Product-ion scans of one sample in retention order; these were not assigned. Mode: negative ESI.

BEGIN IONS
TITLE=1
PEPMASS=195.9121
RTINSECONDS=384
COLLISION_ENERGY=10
106.9256 95
117.9387 100
139.0534 95
END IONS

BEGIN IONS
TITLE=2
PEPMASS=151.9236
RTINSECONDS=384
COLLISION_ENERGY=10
152.0338 100
END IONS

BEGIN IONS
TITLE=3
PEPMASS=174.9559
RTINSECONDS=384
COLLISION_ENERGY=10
130.9665 97
174.9532 100
END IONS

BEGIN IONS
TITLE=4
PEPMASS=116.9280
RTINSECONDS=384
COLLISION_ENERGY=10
116.0176 45
116.9300 100
END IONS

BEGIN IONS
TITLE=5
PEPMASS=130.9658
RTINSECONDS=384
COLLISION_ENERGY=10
70.1928 100
END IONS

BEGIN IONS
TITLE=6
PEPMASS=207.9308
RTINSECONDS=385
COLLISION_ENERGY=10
75.9404 37
101.9444 100
END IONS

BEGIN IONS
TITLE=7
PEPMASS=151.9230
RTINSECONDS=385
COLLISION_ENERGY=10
150.0752 100
END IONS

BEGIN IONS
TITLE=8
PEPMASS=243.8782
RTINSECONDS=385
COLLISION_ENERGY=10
90.9967 31
116.9262 100
130.9642 69
146.9657 80
152.8923 62
225.8671 27
228.8799 48
END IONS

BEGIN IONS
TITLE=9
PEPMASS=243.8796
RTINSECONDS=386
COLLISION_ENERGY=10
58.8348 26
69.5143 28
84.9993 100
136.9327 59
END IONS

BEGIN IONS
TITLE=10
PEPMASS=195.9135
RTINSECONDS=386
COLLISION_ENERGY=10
177.2460 100
END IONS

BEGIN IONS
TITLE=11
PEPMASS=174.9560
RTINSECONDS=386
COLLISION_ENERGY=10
87.6019 63
131.9672 100
133.1200 93
END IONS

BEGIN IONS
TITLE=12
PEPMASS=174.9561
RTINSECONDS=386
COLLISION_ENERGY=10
50.0524 32
102.9696 18
118.9761 53
130.9671 21
160.1531 100
162.8785 42
168.1208 25
168.8184 22
END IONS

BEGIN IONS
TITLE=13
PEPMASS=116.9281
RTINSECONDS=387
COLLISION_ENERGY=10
116.9276 100
END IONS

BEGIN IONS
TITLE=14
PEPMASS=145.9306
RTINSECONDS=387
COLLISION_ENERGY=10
102.9705 100
END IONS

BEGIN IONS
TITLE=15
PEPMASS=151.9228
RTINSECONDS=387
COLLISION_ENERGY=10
60.3884 100
END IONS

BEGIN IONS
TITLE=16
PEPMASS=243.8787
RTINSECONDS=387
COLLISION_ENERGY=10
87.7851 52
174.9572 100
233.3130 95
END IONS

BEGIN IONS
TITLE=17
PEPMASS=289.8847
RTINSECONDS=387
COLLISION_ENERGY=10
208.8680 43
209.8761 100
223.2061 53
225.8658 62
227.0519 28
END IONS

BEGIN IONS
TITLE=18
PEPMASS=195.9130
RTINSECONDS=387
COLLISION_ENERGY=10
76.2764 67
149.9067 35
153.1391 100
183.0193 39
END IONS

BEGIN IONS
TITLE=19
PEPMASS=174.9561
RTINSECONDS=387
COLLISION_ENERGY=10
86.9757 16
130.9668 100
END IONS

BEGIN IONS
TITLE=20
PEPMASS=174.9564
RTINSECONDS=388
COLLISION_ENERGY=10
86.9774 68
99.9233 47
130.9683 68
136.9583 33
138.9418 86
139.8156 46
159.1118 100
163.0272 84
167.0041 48
173.1892 32
174.9572 78
END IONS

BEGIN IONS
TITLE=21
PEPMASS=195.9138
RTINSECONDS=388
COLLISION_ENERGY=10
57.0007 88
151.8953 100
END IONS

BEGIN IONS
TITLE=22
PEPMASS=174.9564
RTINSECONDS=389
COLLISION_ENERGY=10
86.9770 100
99.9255 62
118.9642 48
130.9647 57
134.9594 39
146.9584 39
END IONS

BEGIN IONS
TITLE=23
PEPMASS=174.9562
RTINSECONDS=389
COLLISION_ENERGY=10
68.8902 22
70.0802 28
74.1000 45
85.9452 49
89.8772 26
102.9722 29
110.0830 19
112.8560 27
123.8525 19
127.0185 18
134.9575 25
145.0290 100
146.8681 75
153.9023 22
154.8143 51
END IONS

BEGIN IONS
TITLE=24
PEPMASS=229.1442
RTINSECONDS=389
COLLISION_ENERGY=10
113.9425 100
138.9430 20
167.1438 46
184.8811 71
186.8751 23
211.1247 36
211.1368 62
END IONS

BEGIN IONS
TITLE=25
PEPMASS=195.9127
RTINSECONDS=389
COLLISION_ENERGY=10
116.9330 100
150.9158 34
END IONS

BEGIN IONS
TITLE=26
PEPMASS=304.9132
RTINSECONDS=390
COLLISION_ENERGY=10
84.9629 26
129.8817 26
130.9285 31
173.8671 76
226.8637 45
289.8885 100
END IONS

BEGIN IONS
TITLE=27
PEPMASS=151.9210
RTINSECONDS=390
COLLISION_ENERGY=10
149.9065 100
END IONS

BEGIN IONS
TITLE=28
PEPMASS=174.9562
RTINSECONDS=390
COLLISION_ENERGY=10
86.9770 100
END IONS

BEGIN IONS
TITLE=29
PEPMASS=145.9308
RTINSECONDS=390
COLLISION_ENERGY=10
54.8799 79
55.1052 100
END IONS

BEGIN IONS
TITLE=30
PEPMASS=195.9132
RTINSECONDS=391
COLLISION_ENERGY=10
121.1887 67
152.0314 100
179.8927 76
182.0818 100
END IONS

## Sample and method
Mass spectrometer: Waters SYNAPT G2-S
